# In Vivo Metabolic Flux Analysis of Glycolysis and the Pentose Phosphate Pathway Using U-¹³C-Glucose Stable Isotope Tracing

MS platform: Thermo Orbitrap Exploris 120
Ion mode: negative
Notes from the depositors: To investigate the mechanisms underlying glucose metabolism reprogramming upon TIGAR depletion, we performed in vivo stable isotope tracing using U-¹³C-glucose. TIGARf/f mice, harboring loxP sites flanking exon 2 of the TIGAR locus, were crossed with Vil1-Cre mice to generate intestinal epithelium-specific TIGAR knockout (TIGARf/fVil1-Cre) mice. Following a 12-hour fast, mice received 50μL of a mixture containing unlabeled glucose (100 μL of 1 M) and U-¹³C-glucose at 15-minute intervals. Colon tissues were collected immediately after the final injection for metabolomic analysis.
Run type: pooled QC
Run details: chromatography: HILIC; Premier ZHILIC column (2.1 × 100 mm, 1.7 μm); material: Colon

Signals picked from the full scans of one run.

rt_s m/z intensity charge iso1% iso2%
179 191.9838 6.0e5 - - -
179 116.0353 3.4e5 - - -
179 160.9355 3.1e5 - - -
179 172.8302 6.4e5 - - -
179 160.0615 5.3e5 1 11 -
179 393.9627 4.0e5 - - -
180 174.8290 2.7e5 - - -
180 182.0129 3.9e5 - - -
180 235.0394 2.6e5 - - -
180 268.8555 3.5e5 - - -
180 160.9360 3.0e5 - - -
181 199.0376 3.2e5 - - -
181 199.0377 4.7e5 - - -
181 128.0717 2.8e5 - - -
182 256.9427 2.9e5 - - -
182 119.0350 4.8e5 - - -
182 232.0125 4.2e5 1 8 39
183 350.0893 2.4e6 1 13 -
183 246.9397 1.2e6 1 6 17
183 274.0609 1.0e6 1 11 -
183 173.0091 6.1e5 - - -
183 268.9871 6.0e5 1 9 33
183 233.0104 5.5e5 1 10 -
183 263.0209 4.7e5 - - -
183 349.0914 4.2e5 - - -
183 142.9986 3.7e5 - - -
183 289.0704 3.4e5 1 18 40
183 255.1326 3.0e5 1 15 12
183 244.9426 1.9e6 - - -
183 326.0450 1.4e6 1 10 33
183 293.0316 1.4e6 1 13 -
183 265.1479 7.4e5 - - -
183 198.0748 4.5e5 1 10 -
183 407.1470 3.3e5 1 13 -
183 130.0874 3.1e5 - - -
183 208.9659 6.3e5 1 5 41
183 99.0088 4.5e5 - - -
183 251.0209 4.5e5 1 9 -
183 292.0337 2.9e5 - - -
183 85.0043 3.7e5 - - -
184 141.0170 9.5e5 - - -
184 170.9969 3.5e5 - - -
184 130.0874 2.8e5 - - -
184 226.9964 8.0e5 - - -
184 168.8362 3.8e5 - - -
185 99.0087 4.3e5 - - -
185 154.9474 2.7e5 - - -
185 141.0169 8.4e5 - - -
186 256.0594 1.3e6 1 12 35
186 189.0404 6.8e5 - - -
186 173.0091 6.6e5 - - -
186 209.0238 4.8e5 1 6 -
186 253.0595 3.1e5 - - -
186 103.0400 7.3e5 1 6 -
187 206.0459 2.4e6 1 11 -
187 162.0561 8.4e5 1 9 -
187 211.0282 3.3e5 - - -
187 296.0082 2.7e6 1 9 5
187 328.0453 1.5e6 1 12 -
187 314.0188 4.6e5 1 11 -
187 174.0170 4.7e5 1 9 -
188 173.0091 4.5e5 - - -
188 88.0404 3.2e5 - - -
188 191.9838 6.4e5 - - -
188 130.0510 4.1e5 1 6 -
188 288.9657 2.6e5 1 14 -
189 158.9391 9.4e5 - - -
189 194.9058 8.8e5 - - -
189 165.8373 4.0e5 - - -
189 170.8332 1.1e6 1 7 50
189 141.0169 1.2e6 - - -
189 168.8362 7.5e5 - - -
189 191.9838 7.0e5 1 7 -
189 393.9627 4.1e5 1 8 -
189 163.8403 4.0e5 - - -
190 194.9058 1.1e6 - - -
190 211.9292 4.1e5 - - -
190 87.0087 3.4e5 - - -
190 218.9583 2.7e5 - - -
190 343.0723 7.0e5 1 25 -
191 114.0561 2.4e6 - - -
191 158.9391 8.9e5 - - -
191 119.0350 3.6e5 1 8 -
191 296.0082 1.9e6 1 9 5
192 165.0339 1.5e6 - - -
192 141.0169 1.0e6 - - -
192 87.0087 8.1e5 - - -
192 266.9714 5.1e5 1 9 38
192 314.0188 5.0e5 1 9 -
192 85.0043 3.9e5 - - -
192 249.0053 3.6e5 - - -
192 115.0037 3.3e5 - - -
192 246.9210 3.2e5 - - -
192 291.0159 1.1e6 1 15 -
192 173.0091 6.8e5 - - -
192 191.0197 5.2e5 1 7 -
192 290.0180 2.8e5 1 14 56
192 272.0453 1.1e6 1 13 -
192 174.0169 6.2e5 - - -
192 401.1001 4.3e5 1 15 -
193 116.0717 6.2e5 - - -
193 249.9199 6.2e5 - - -
193 253.0500 6.0e5 1 7 -
193 345.0601 5.7e5 - - -
193 142.9986 5.2e5 - - -
193 247.9229 5.1e5 1 7 -
193 206.9502 4.9e5 - - -
193 196.0591 4.4e5 1 9 -
193 285.0391 4.3e5 1 14 35
193 321.0158 3.9e5 - - -
193 99.0088 6.5e5 1 6 -
193 230.9947 2.8e5 - - -
193 229.9968 2.6e5 - - -
194 174.0170 7.3e5 1 6 -
194 130.0874 3.3e5 - - -
194 288.9658 2.7e5 - - -
194 158.9391 8.4e5 - - -
195 191.9838 5.5e5 - - -
195 154.9474 2.7e5 - - -
196 191.9838 5.8e5 - - -
196 168.8362 3.9e5 - - -
196 116.0353 5.7e5 - - -
196 116.0717 4.0e5 - - -
196 308.9376 6.2e5 1 13 63
196 117.9287 3.6e5 - - -
197 163.0401 4.9e5 1 11 -
197 338.0559 3.3e5 1 15 -
197 218.0225 3.2e5 1 11 -
197 202.0485 3.2e5 1 10 -
197 262.0697 3.5e5 - - -
197 74.0247 1.1e6 - - -
197 116.0353 7.5e5 1 6 -
197 114.0561 5.5e5 - - -
197 357.0263 4.7e5 - - -
197 116.0717 3.4e5 - - -
197 194.9058 1.1e6 - - -
197 191.9838 5.0e5 - - -
197 239.0772 3.7e5 1 13 -
198 170.8332 7.4e5 - - -
199 191.9838 5.4e5 - - -
199 254.0340 5.8e5 - - -
199 181.0718 9.4e5 1 12 -
200 129.0193 5.3e5 - - -
200 141.0169 1.2e6 1 6 -
200 191.9838 5.4e5 - - -
200 116.9725 2.9e5 - - -
201 103.0401 4.7e5 1 7 -
201 136.8920 7.3e5 - - -
201 187.8847 4.8e5 - - -
201 92.9280 3.9e5 - - -
201 189.8818 3.2e5 - - -
201 211.9292 5.9e5 - - -
201 144.8664 4.1e5 - - -
201 190.8592 3.6e5 - - -
201 176.8260 3.2e5 - - -
201 192.9586 2.9e5 - - -
201 146.8634 2.7e5 - - -
202 255.8221 3.9e5 - - -
202 195.8107 1.1e6 - - -
202 181.0718 2.6e5 - - -
202 132.9002 9.9e5 - - -
202 294.7084 3.5e5 - - -
202 292.7116 3.1e5 - - -
202 293.7103 2.7e5 - - -
202 197.8079 2.0e6 - - -
202 195.8108 1.4e6 - - -
202 153.8686 9.3e5 - - -
202 92.9280 9.0e5 - - -
202 171.8342 2.6e5 - - -
203 199.8050 9.6e5 - - -
203 146.8667 8.5e5 - - -
203 155.8656 5.6e5 - - -
203 174.8291 1.4e6 - - -
203 174.8270 7.5e5 - - -
203 194.9056 7.2e5 - - -
203 176.8261 4.8e5 - - -
203 189.8614 2.7e5 - - -
203 181.0718 8.4e5 - - -
203 219.0455 7.5e5 - - -
203 257.8192 4.7e5 - - -
203 354.8762 3.5e5 - - -
203 144.8697 1.9e6 - - -
203 180.8596 1.6e6 - - -
203 219.8454 4.0e5 - - -
204 360.0714 1.3e6 1 18 -
204 254.0340 6.9e5 - - -
204 258.1096 5.8e5 - - -
204 195.9058 3.5e5 - - -
204 232.8015 3.0e5 - - -
204 217.0484 2.4e6 - - -
204 194.9059 2.3e6 - - -
204 174.8609 9.4e5 - - -
204 236.7994 5.2e5 - - -
204 234.8024 5.2e5 - - -
204 108.9020 4.6e5 - - -
204 234.7987 3.4e5 - - -
204 231.8028 3.0e5 - - -
204 202.0788 2.4e6 - - -
204 146.8668 2.3e6 - - -
204 173.0091 2.2e6 1 8 -
204 94.9251 2.0e6 - - -
204 148.8638 8.2e5 - - -
204 208.9859 6.3e5 - - -
204 285.0455 2.8e5 - - -
204 132.9002 1.4e6 - - -
204 177.8600 9.3e5 - - -
204 182.8566 5.7e5 - - -
204 179.8601 5.6e5 - - -
204 182.8616 5.0e5 - - -
204 96.9221 3.8e5 - - -
204 170.9111 3.4e5 - - -
204 161.8422 3.2e5 - - -
204 228.8037 3.0e5 - - -
205 144.8697 1.9e6 - - -
205 129.0194 1.8e6 - - -
205 99.0088 1.7e6 - - -
205 142.9986 1.6e6 - - -
205 203.0866 1.6e6 - - -
205 178.8588 1.1e6 - - -
205 350.1092 8.9e5 - - -
205 111.0088 8.4e5 - - -
205 165.8330 7.2e5 - - -
205 112.9880 5.8e5 - - -
205 208.9346 4.8e5 - - -
205 300.0395 4.6e5 - - -
205 245.0434 4.6e5 - - -
205 230.8011 3.7e5 - - -
205 147.0299 3.6e5 - - -
205 138.8901 3.5e5 - - -
205 209.0667 3.5e5 - - -
205 233.7998 3.0e5 - - -
205 244.0958 2.8e5 - - -
205 306.0765 5.4e5 - - -
205 110.8990 3.7e5 - - -
205 283.0299 3.6e5 - - -
205 184.8586 2.6e5 - - -
205 201.0710 6.3e5 1 22 -
205 462.1917 2.9e5 - - -
206 146.8668 2.0e6 - - -
206 158.9391 1.4e6 - - -
206 133.0143 4.5e5 - - -
206 119.0350 4.3e5 - - -
206 167.0210 8.0e5 - - -
206 112.9880 4.4e5 - - -
206 199.0725 4.1e5 - - -
206 82.9541 3.3e5 - - -
206 128.8922 2.9e5 - - -
206 96.9696 1.2e6 - - -
207 160.8420 1.3e6 - - -
207 182.8616 6.0e5 - - -
207 176.8593 4.5e5 - - -
207 289.0696 3.3e5 - - -
207 70.9461 3.1e5 - - -
207 140.9758 2.7e5 - - -
207 154.9474 2.6e5 - - -
207 135.8948 1.9e6 - - -
208 142.9729 2.8e5 - - -
208 322.1144 2.2e6 1 14 -
208 162.8394 9.4e5 - - -
208 836.0097 2.9e5 - - -
208 404.1330 2.6e5 - - -
208 99.9258 8.4e5 - - -
209 838.0057 4.0e5 1 45 40
209 176.8594 3.8e5 - - -
210 140.9758 2.7e5 - - -
210 114.0561 3.2e5 - - -
210 226.9964 2.0e6 - - -
210 198.9543 8.4e5 - - -
210 78.9590 8.2e5 - - -
210 169.8314 2.2e6 - - -
210 361.0907 7.3e5 1 20 34
210 178.0720 4.7e5 - - -
210 275.9353 2.9e5 - - -
211 276.9316 8.2e5 - - -
211 312.9084 4.1e5 - - -
211 179.0561 3.5e5 - - -
211 135.8948 2.6e6 - - -
211 239.0772 2.5e6 - - -
211 92.9281 2.3e6 - - -
211 173.0091 1.8e6 - - -
211 82.9541 7.8e5 - - -
211 521.9834 6.1e5 - - -
211 176.8593 5.7e5 - - -
211 258.9210 4.6e5 - - -
211 134.8976 3.2e5 - - -
211 84.9512 2.9e5 - - -
211 197.8079 1.5e6 - - -
211 101.0244 4.6e5 - - -
211 116.0717 4.5e5 - - -
211 166.9838 3.7e5 - - -
211 179.8571 3.5e5 - - -
211 208.9346 2.9e5 - - -
212 144.8697 1.7e6 - - -
212 87.0087 4.8e5 - - -
212 115.0037 2.7e5 - - -
212 129.0194 1.9e6 1 11 -
212 116.0353 1.5e6 - - -
212 149.0456 8.8e5 - - -
212 108.9020 5.1e5 - - -
212 256.2363 4.2e5 - - -
212 94.9251 2.6e6 - - -
212 302.0551 2.4e6 1 9 8
212 194.9058 2.2e6 - - -
212 173.0091 2.1e6 1 7 -
212 146.8668 1.8e6 - - -
212 170.8294 1.7e6 1 17 8
212 191.0197 1.7e6 - - -
212 132.9002 1.3e6 - - -
212 74.0247 8.7e5 - - -
212 148.8638 7.5e5 - - -
212 163.8439 6.7e5 - - -
212 96.9221 5.4e5 - - -
212 112.9881 5.4e5 - - -
212 234.8023 4.5e5 - - -
212 85.0295 3.8e5 - - -
212 180.8558 3.3e5 - - -
212 104.0353 2.9e5 - - -
212 197.8079 1.5e6 - - -
212 137.8919 1.3e6 - - -
212 163.8364 6.4e5 - - -
212 201.0709 6.3e5 1 19 -
212 98.9491 5.9e5 - - -
212 354.8763 4.9e5 - - -
212 182.8616 4.3e5 - - -
212 219.8453 4.1e5 - - -
212 174.8271 4.1e5 - - -
212 236.7994 3.9e5 - - -
212 189.8614 3.8e5 - - -
212 203.0822 3.8e5 - - -
212 230.8010 3.6e5 - - -
212 216.8538 3.6e5 - - -
212 233.7998 3.4e5 - - -
212 232.8017 3.2e5 - - -
212 231.8028 3.2e5 - - -
212 352.8751 3.2e5 1 34 -
212 206.0670 3.1e5 - - -
212 262.7840 3.1e5 - - -
212 228.8038 3.0e5 - - -
212 356.8782 2.8e5 - - -
212 100.9461 2.8e5 - - -
212 348.8773 2.8e5 - - -
213 174.8291 9.7e5 - - -
213 359.1249 3.5e5 - - -
213 176.8260 3.3e5 - - -
213 351.8763 2.7e5 - - -
213 168.8362 2.1e6 - - -
213 155.8656 5.2e5 - - -
213 402.1172 4.9e5 - - -
213 141.0169 7.8e5 - - -
213 153.8686 7.2e5 - - -
213 294.7082 2.8e5 - - -
213 292.7117 2.6e5 - - -
214 191.9838 2.9e5 - - -
214 102.0560 5.8e5 1 7 -
214 219.8454 3.4e5 - - -
214 257.8191 3.3e5 - - -
214 255.8221 3.0e5 - - -
214 85.0043 4.1e5 - - -
215 141.0168 8.4e5 - - -
215 187.8847 4.1e5 - - -
215 136.8919 1.4e6 - - -
215 144.8664 5.0e5 - - -
215 190.8592 4.0e5 - - -
215 146.8634 3.2e5 - - -
215 136.8917 1.3e6 - - -
215 230.9269 5.0e5 1 5 67
216 211.9292 5.2e5 1 5 -
216 189.8818 2.7e5 - - -
216 191.9838 4.1e5 - - -
216 217.0030 2.2e6 1 8 -
216 92.9280 5.6e5 - - -
216 194.9058 5.1e5 - - -
216 236.9769 2.7e5 - - -
217 99.0087 5.7e5 - - -
217 98.9490 3.3e5 - - -
217 116.9725 4.7e5 - - -
217 234.9758 2.3e6 - - -
218 179.0561 3.0e5 - - -
218 173.0091 9.4e5 - - -
218 236.9713 8.9e5 - - -
218 85.0043 3.9e5 - - -
218 215.0328 1.1e6 1 9 34
218 142.9986 9.8e5 1 5 -
218 129.0194 7.0e5 - - -
218 149.0455 3.8e5 1 7 -
218 300.0395 3.4e5 - - -
219 112.9856 2.9e5 - - -
219 179.0561 5.2e5 - - -
219 441.2031 4.0e5 1 30 -
219 132.9464 3.8e5 - - -
219 110.9853 3.7e5 - - -
219 396.2180 3.5e5 1 26 -
219 187.0724 2.7e5 - - -
219 208.1190 1.3e6 1 9 -
219 71.0138 6.2e5 - - -
219 113.0244 4.7e5 - - -
219 101.0244 4.5e5 - - -
219 204.1241 4.4e5 - - -
219 102.0560 3.7e5 - - -
219 85.0295 3.4e5 - - -
